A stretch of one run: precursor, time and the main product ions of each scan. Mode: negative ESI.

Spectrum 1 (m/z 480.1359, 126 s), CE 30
61.9870  100

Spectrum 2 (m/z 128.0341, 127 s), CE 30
53.1418  2
59.0711  3
73.5806  3
117.0617  3
128.0342  100

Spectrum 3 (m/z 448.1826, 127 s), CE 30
61.9870  100

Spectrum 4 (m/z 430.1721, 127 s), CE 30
61.9870  100

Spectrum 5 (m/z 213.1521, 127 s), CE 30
61.9871  25
63.9611  24
64.9690  100
120.8976  25
147.0991  34
149.1156  77
166.8916  19
184.9008  33

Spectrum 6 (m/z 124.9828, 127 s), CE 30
61.9870  100
65.5684  73
69.2319  88
73.3265  72
77.7742  67
82.2836  74
85.5837  66

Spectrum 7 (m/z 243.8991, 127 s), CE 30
61.9870  100
197.9060  43
243.8993  41

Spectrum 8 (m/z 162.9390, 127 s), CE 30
61.9870  100
116.9196  16

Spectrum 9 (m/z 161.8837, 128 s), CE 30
61.9870  41
115.9196  100
161.8838  21

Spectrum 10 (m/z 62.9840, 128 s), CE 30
62.9841  100
62.9910  30

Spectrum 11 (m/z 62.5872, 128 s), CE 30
61.9869  100
62.9839  4
62.9911  1

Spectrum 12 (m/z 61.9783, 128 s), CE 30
61.9870  100

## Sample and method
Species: Arabidopsis thaliana
Acquired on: Thermo Q Exactive HF hybrid Orbitrap
Preparation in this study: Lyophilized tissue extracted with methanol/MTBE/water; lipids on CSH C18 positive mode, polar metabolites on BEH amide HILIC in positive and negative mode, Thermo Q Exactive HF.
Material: plant tissue
Method: HILIC amide, negative mode
Dataset: Arabidopsis Nit1 knockout metabolomics
Accession: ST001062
